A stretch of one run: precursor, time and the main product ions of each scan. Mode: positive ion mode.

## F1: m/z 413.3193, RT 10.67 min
above 25% of base peak: [413.3187]
below 25%: [84.9969 94.9890 112.9995 116.0534 117.0706 118.9666 149.1363 154.1369 177.0892 197.0288 201.9361 210.9203 229.9754 249.7821 250.0901 272.9953 306.8014 328.2992 330.3264 370.1630 376.3136]

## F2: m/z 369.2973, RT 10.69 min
above 25% of base peak: [369.2982]
below 25%: [95.0829 109.9817 111.0788 116.9878 132.0782 138.0635 139.0884 147.0188 161.1308 172.9204 184.0757 189.1082 199.1035 229.9202 271.8692 292.3009 327.2334 331.9644 339.2180 345.2560 361.2715]

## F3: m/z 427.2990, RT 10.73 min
above 25% of base peak: [112.9995 169.0241 313.2737 427.3027]
below 25%: [109.1033 131.0003 147.0062 150.9483 163.1451 181.0161 193.1624 202.9611 224.9761 228.0635 253.0772 270.1045 299.1465 314.2740 317.1601 326.0144 336.1776 425.2312]

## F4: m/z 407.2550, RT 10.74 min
above 25% of base peak: [112.9990 169.0248]
below 25%: [94.9902 98.9831 149.0207 156.0116 170.0310 177.1140 182.0552 192.9558 195.0677 201.0129 205.9911 224.9831 269.0732 282.9888 291.2371 322.8137 332.1951 339.2314 349.2849 377.0732]

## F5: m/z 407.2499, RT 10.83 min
above 25% of base peak: [112.9974 169.0232]
below 25%: [117.0721 135.1227 136.9310 136.9961 163.1736 168.8669 168.9883 170.0277 184.0325 184.9261 205.0028 206.9713 242.9885 266.0891 272.0324 315.2620 343.0237 355.8011 367.1923 405.2621]

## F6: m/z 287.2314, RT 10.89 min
above 25% of base peak: [105.0679 117.0661 119.0839 129.0688 131.0830 133.0996 145.0996 147.1138 157.0962 287.2309]
below 25%: [106.0704 128.0580 142.0724 171.1136 175.1087 176.1073 185.1288 186.1353 187.1428 217.1576 243.2050 270.2328]

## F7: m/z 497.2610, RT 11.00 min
above 25% of base peak: [113.0000 156.9630 169.0252 184.0717 465.2309 495.2426 497.2627]
below 25%: [95.0902 107.0430 124.9386 134.9801 142.9351 163.9913 178.9199 191.0055 206.9934 209.0209 214.9530 264.0589 463.2107 464.2153 468.2539]

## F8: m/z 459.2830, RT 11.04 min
above 25% of base peak: [169.0248 191.0076 367.3147 459.2838]
below 25%: [95.9782 112.9951 134.9831 140.9837 166.1212 177.1166 223.0641 231.9522 236.9957 291.0301 299.0570 304.2142 337.1945 354.1945 365.3003 427.2528 441.2729 457.2666]

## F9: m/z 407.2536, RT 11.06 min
above 25% of base peak: [112.9992 169.0261]
below 25%: [77.8793 98.9816 101.0682 113.9991 163.9914 170.0312 177.0046 186.9746 198.1922 205.0904 209.1641 221.1375 228.0274 260.9673 271.0723 305.0369 319.1901 326.3374 337.2059 387.2186]

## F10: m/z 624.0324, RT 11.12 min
above 25% of base peak: [622.0283]
below 25%: [393.9697 455.9852 475.9915 477.9877 540.0052 558.0145]

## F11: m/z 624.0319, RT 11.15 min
above 25% of base peak: [622.0286]
below 25%: [393.9688 413.9743 415.9711 455.9847 475.9919 477.9883 540.0051 558.0145 624.0328]

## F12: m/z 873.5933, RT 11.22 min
above 25% of base peak: [113.0004 169.0247 439.3170]
below 25%: [48.9812 150.1267 168.9333 170.0266 181.8648 187.0351 240.1981 280.9693 313.2747 324.8668 327.3250 328.3333 339.2799 341.3015 437.3001 452.3266 455.1042 543.1193 553.1948]

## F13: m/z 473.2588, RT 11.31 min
above 25% of base peak: [134.9801 209.0156 251.0437 307.1075 339.2866 341.3009 363.1673 473.2571]
below 25%: [102.8881 121.1012 169.0277 252.0487 265.2408 308.1090 342.3085 379.2775 382.2958 441.2404 455.2428 455.2792 471.2243 471.3449]

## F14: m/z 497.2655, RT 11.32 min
above 25% of base peak: [156.9624 169.0242 463.2140 495.2369 497.2636]
below 25%: [112.9960 124.9988 125.1322 128.0665 153.9861 184.0707 202.9228 224.0720 254.9207 258.9217 268.9363 312.1529 320.9747 336.9739 441.2102 465.2291 466.2274]

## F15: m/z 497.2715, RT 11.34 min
above 25% of base peak: [156.9637 169.0245 441.2135 463.2135 465.2335 466.2344 495.2408 497.2675]
below 25%: [113.0017 115.0071 124.9347 155.9967 162.0626 182.0284 189.8450 227.0470 235.0475 242.9031 255.9312 297.9341 308.9656 442.2143]

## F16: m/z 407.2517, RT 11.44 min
above 25% of base peak: [112.9975 169.0234 407.2485]
below 25%: [133.1000 133.1206 139.9871 140.9947 155.0085 169.9595 185.0136 208.0146 228.9334 236.8015 237.0708 238.2322 242.9649 244.1002 283.3249 327.1295 328.2270 351.0235 405.1771]

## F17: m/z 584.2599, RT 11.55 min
above 25% of base peak: [299.1382]
below 25%: [227.1169 269.1042 271.1067 271.1403 286.1292 287.1337 297.1211 300.1404 301.1476 584.2618]

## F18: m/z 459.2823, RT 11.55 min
above 25% of base peak: [134.9804 191.0067 365.2979 459.2812]
below 25%: [113.0006 125.0908 169.0268 189.0296 192.0147 214.9328 236.9467 240.9225 256.0698 266.1011 278.0945 337.2020 366.3020 367.3186 421.1526 423.4273 443.3572 457.2688]

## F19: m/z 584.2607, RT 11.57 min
above 25% of base peak: [286.1300 299.1385]
below 25%: [227.1169 269.1035 271.1070 271.1432 287.1340 297.1222 300.1410 301.1454 584.2617]

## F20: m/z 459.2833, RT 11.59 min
above 25% of base peak: [134.9803 191.0065 459.2816]
below 25%: [112.9957 125.0975 125.1287 169.0256 175.0091 188.7729 192.9828 195.1010 207.0251 249.1807 273.1677 281.0760 287.1503 306.2359 315.0079 333.2139 365.2967 367.3161 427.2408]

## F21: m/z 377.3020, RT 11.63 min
above 25% of base peak: [131.0000 140.9870 142.9993 151.0032 167.0361 170.9947 174.9881 185.0098 189.0040 195.0680 198.9994 199.0247 336.1782 354.1946 355.1943 377.3040]
below 25%: [141.0192 165.0314 167.0097 184.9825 267.0857 337.1696]

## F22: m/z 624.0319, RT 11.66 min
above 25% of base peak: [622.0288]
below 25%: [331.9523 393.9695 413.9756 455.9856 475.9920 477.9872 540.0040 558.0151]

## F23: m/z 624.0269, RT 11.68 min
above 25% of base peak: [622.0226]
below 25%: [393.9655 413.9723 415.9667 455.9806 475.9886 477.9828 539.9995 558.0102 624.0253]

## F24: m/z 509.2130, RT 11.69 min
above 25% of base peak: [509.2135]
below 25%: [94.0880 147.0484 169.0207 185.9631 199.0223 205.9377 227.1167 242.9764 244.9510 250.9668 252.2470 272.1738 291.9674 395.3562 415.3220 429.7201 433.2586 461.3291 474.4166 489.3655 507.3320]

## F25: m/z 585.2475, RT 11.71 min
above 25% of base peak: [299.1283]
below 25%: [269.0929 271.0974 271.1352 286.1205 287.1243 288.1271 297.1151 300.1299 301.1376 557.9918]

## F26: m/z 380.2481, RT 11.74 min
above 25% of base peak: [344.2708]
below 25%: [145.0080 157.0073 158.9844 165.0128 167.0273 170.9840 174.9794 185.0000 186.9925 188.9939 190.9902 195.0564 198.9902 199.0157 200.9867 203.0126 217.0164 269.0884 335.1369 337.1441 345.2763]

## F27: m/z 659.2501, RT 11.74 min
above 25% of base peak: [659.2507]
below 25%: [100.9012 111.9795 144.0689 238.0535 302.0879 332.8520 344.2733 355.0110 355.1697 380.2496 381.2570 391.1396 393.2139 395.2108 416.2610 424.9561 559.1006 581.2061 582.2068 583.2116 616.1396]

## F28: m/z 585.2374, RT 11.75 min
above 25% of base peak: [299.1226]
below 25%: [227.1047 257.1103 271.1327 282.0942 284.1000 286.1162 287.1220 288.1306 297.1051 298.9076 300.1258 301.1342 398.3466 557.9871 583.3755 585.2364]

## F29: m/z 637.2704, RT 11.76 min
above 25% of base peak: [337.0052 393.0648 525.1501 581.2106 582.2131 637.2697]
below 25%: [147.1082 148.1127 161.1253 163.0065 189.1492 239.0343 240.0345 283.0978 295.0906 338.0099 394.0705 469.0906 470.0954 526.1547 527.1571 583.2173]

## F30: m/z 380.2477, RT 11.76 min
above 25% of base peak: [170.9865 184.9999 344.2720]
below 25%: [130.9934 147.1119 154.9819 167.0255 174.9802 176.9800 178.9962 179.0279 188.9942 190.0006 190.9905 195.0504 198.9887 199.0135 200.9884 214.2386 227.0462 227.0820 345.2723]

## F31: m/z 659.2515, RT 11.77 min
above 25% of base peak: [659.2520]
below 25%: [131.0631 169.9932 177.1075 190.9624 256.0627 261.1690 283.0878 301.1250 318.8380 336.1560 339.1663 344.2769 345.2714 356.7884 366.1718 391.1487 403.4967 412.1954 583.2181 595.3281 639.2792]

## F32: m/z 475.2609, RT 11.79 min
above 25% of base peak: [134.9766 209.0091 251.0339 252.0349 307.0956 341.2888 363.1576 364.1649 473.2451 475.2586]
below 25%: [112.9948 116.9784 139.9980 163.0672 174.9917 191.1761 300.1322 307.1529 308.0969 340.2068 379.2639 450.8765]

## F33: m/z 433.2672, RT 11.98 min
above 25% of base peak: [112.9987 169.0243]
below 25%: [94.9854 108.8851 117.9910 127.9456 151.1461 152.9623 169.0533 170.0318 170.9903 184.8789 239.9725 244.0698 326.1605 331.1915 332.1794 339.2779 353.9877 409.0091 431.1703 431.2882]

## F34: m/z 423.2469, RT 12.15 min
above 25% of base peak: [116.9721 141.0202 142.9984 156.9767 158.9943 167.0357 170.9930 172.9874 173.0081 174.9898 181.0498 184.9857 185.0070 189.0022 199.0003 203.0179 341.1943 359.2019]
below 25%: [130.9992 155.0378 195.0677 361.1973]

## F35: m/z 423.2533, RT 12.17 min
above 25% of base peak: [143.0014 156.9799 157.0155 158.9951 167.0383 170.9957 173.0115 174.9921 184.9863 185.0121 186.9813 187.0253 189.0061 191.0014 195.0696 199.0034 199.0255 237.1142 341.1992 359.2137]
below 25%: [160.9922 181.0544]

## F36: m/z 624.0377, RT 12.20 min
above 25% of base peak: [622.0349]
below 25%: [331.9559 393.9728 413.9792 455.9902 475.9956 477.9926 540.0097 558.0200 624.0373]

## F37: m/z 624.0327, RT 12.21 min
above 25% of base peak: [622.0300]
below 25%: [393.9691 413.9758 415.9719 455.9864 475.9930 477.9893 540.0068 558.0161 624.0335]

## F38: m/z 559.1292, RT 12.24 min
above 25% of base peak: [559.1292]
below 25%: [126.0241 159.0325 199.0018 220.9897 224.0623 225.0636 235.7885 251.9022 268.9936 279.1663 283.0468 285.0072 287.0101 299.0654 356.0720 357.0639 358.0682 374.0338 376.0733 402.2089 557.4308]

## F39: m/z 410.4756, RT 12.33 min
above 25% of base peak: [169.0293 410.4723]
below 25%: [133.0063 139.0071 143.0008 149.0731 153.9936 167.0156 167.9263 170.0322 171.0200 176.9880 195.1779 213.0438 223.0972 239.1080 265.1578 272.1626 282.1728 285.1188 337.9800 392.2217]

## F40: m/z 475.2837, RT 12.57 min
above 25% of base peak: [341.3069 363.1911 475.2822]
below 25%: [132.1005 134.9846 135.9866 157.0829 158.0058 188.1855 199.0769 250.0345 256.9781 293.1226 307.1067 316.1237 321.3225 363.1642 419.2490 443.2603 457.2703 473.3446 473.4050]

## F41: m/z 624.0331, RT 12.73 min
above 25% of base peak: [622.0286]
below 25%: [331.9529 393.9703 413.9758 455.9865 475.9917 477.9876 540.0039 558.0150 624.0316]

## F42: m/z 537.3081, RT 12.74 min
above 25% of base peak: [537.3055]
below 25%: [137.0536 149.0474 168.0433 173.9146 227.9406 229.0493 234.9348 264.2659 268.9462 270.9220 285.8350 294.3289 419.4360 426.6561 435.7491 477.9914 479.3252 481.2707 497.2821 534.3951 535.3235]

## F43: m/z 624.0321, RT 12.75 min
above 25% of base peak: [622.0284]
below 25%: [393.9704 413.9736 415.9709 455.9874 475.9920 477.9877 540.0048 558.0146 624.0327]

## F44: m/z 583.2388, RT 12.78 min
above 25% of base peak: [583.2391]
below 25%: [147.0690 165.1212 169.0343 181.0510 183.9323 191.0027 198.9740 254.9466 282.8988 297.0053 301.1338 305.2491 406.4061 413.2705 446.7053 448.4463 463.0905 479.1875 491.9024 495.2454 558.0136]

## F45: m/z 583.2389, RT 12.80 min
above 25% of base peak: [583.2375]
below 25%: [94.9877 144.0784 162.0121 175.1226 184.8869 210.9765 212.9647 241.9947 243.9125 256.8895 303.1205 305.2525 342.1853 373.9535 389.2479 475.9981 511.2308 513.8454 523.1649 558.0147 577.1815]

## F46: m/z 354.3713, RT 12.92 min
above 25% of base peak: [184.0719 284.2940 354.3719]
below 25%: [115.9629 117.9764 144.1332 145.1373 147.0449 161.0370 162.1361 167.1272 208.1106 230.1392 230.9304 232.1190 238.0774 241.1666 256.2686 256.8130 264.2627 270.2779 284.3482]

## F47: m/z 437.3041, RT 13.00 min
above 25% of base peak: [113.0002 169.0266]
below 25%: [143.9960 151.9774 155.0411 158.9614 170.9976 182.0541 184.8873 186.8975 188.0133 207.0669 211.0850 213.0447 232.1208 239.9908 257.0826 266.2931 270.9471 282.0523 333.1841 389.7726]

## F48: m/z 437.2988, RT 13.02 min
above 25% of base peak: [112.9983 169.0246]
below 25%: [52.9321 94.9891 115.0471 118.9666 135.1166 158.9907 162.9049 167.0646 170.0262 171.0265 173.0209 174.9854 176.0054 177.9846 199.0327 201.0475 207.0069 237.8982 245.0611 245.9830]

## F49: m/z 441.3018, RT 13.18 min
above 25% of base peak: [113.0034 441.2990]
below 25%: [101.0695 112.0562 113.9664 131.0625 154.9676 156.9734 162.9089 164.0216 170.0302 171.0042 175.0037 207.2052 214.2601 298.0547 305.2910 315.1659 316.9660 377.7732 438.4267 438.5037]

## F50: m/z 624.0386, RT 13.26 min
above 25% of base peak: [622.0341]
below 25%: [393.9718 415.9758 455.9894 475.9957 477.9919 540.0103 558.0190 624.0360]

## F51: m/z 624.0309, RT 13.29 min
above 25% of base peak: [622.0280]
below 25%: [331.9528 393.9695 413.9748 455.9853 475.9920 477.9874 540.0043 558.0149 624.0325]

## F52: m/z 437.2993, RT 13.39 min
above 25% of base peak: [112.9979 169.0236]
below 25%: [109.1007 114.0004 116.9739 134.0949 137.0155 151.0114 156.0058 157.0154 170.0234 171.0254 173.0130 185.8935 198.0569 212.2504 213.0475 235.0949 270.0410 326.7883 394.3472 405.2222]

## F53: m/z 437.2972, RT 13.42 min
above 25% of base peak: [112.9981 169.0250]
below 25%: [123.1281 155.0364 162.9053 173.0285 176.9807 181.9724 184.8847 184.9162 184.9946 214.2531 251.2008 268.1495 301.1385 301.2144 317.2362 336.2484 373.1709 375.2281 379.2896 420.1906]

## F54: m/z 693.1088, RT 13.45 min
above 25% of base peak: [693.1082]
below 25%: [110.1014 149.0462 163.1436 190.8980 198.9274 210.0403 223.0578 244.8488 297.9799 342.9439 347.7941 377.3212 396.3395 427.1700 443.3091 485.4520 491.0609 559.5344 641.7321 691.2597 691.4714]

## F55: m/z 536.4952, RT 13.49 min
above 25% of base peak: [262.2475 264.2650]
below 25%: [101.0553 124.8364 156.9849 159.0313 163.1434 226.9611 254.9472 263.2549 265.2645 267.0108 280.2658 297.1291 297.8868 308.9174 343.2122 351.3242 367.1542 397.8084 497.2639 503.2838]

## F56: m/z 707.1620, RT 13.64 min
above 25% of base peak: [707.1627]
below 25%: [52.0163 107.9700 184.0685 184.0753 185.0733 266.9944 282.2756 287.0074 300.0572 327.2450 343.0178 355.0680 357.0659 358.0660 359.0282 361.0218 373.0977 429.0933 431.0962 453.9367 688.3850]

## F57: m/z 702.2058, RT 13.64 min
above 25% of base peak: [223.0612 225.0424 281.0524 299.0598 355.0664 429.0859]
below 25%: [149.0448 167.0518 224.0589 285.0084 286.0108 300.0591 341.0172 343.0083 356.0668 357.0587 359.0232 361.0240 371.0976 372.1010 373.0933 431.0809]

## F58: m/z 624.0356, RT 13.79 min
above 25% of base peak: [622.0314]
below 25%: [331.9546 393.9719 413.9789 415.9733 455.9873 475.9948 477.9900 540.0067 541.0075 558.0184 624.0342]

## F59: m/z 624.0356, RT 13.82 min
above 25% of base peak: [622.0319]
below 25%: [331.9551 351.9615 393.9721 413.9777 415.9724 455.9878 475.9946 477.9896 540.0070 558.0190 624.0357]

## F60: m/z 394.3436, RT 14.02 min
above 25% of base peak: [394.3427]
below 25%: [98.9586 116.9685 134.0697 134.0969 146.0215 152.0220 158.9643 165.0054 168.0347 175.0006 176.9856 199.0009 264.1451 293.1487 301.2080 314.1709 320.1748 323.2531 324.2674 389.0065 392.1689]

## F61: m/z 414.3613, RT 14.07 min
above 25% of base peak: [414.3600]
below 25%: [116.0459 121.0589 136.0812 139.9834 147.0385 157.0768 162.9071 172.1137 172.1319 174.0908 175.0310 190.9947 199.0695 241.9571 269.0661 315.1195 329.1969 370.2738 372.2347 397.2744 411.4676]

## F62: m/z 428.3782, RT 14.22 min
above 25% of base peak: [428.3766]
below 25%: [123.0027 141.0657 158.9583 162.9612 173.0755 175.0397 176.0642 182.0486 186.9951 195.0607 203.1122 221.0825 225.8904 230.9584 254.8678 269.0967 295.1277 312.8105 325.2146 411.2317 426.2898]

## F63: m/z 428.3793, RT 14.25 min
above 25% of base peak: [428.3779]
below 25%: [143.0155 148.9230 158.9592 178.0693 190.0081 190.8969 207.1295 214.0725 225.0490 264.1958 301.1169 327.2254 328.2186 345.2144 369.2745 369.3320 371.2328 381.2766 383.2780 413.3523 426.3637]

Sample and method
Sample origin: Homo sapiens
Instrument: maXis
Method: aqueous extract, maXis
Material: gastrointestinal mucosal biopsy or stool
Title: Human dataset
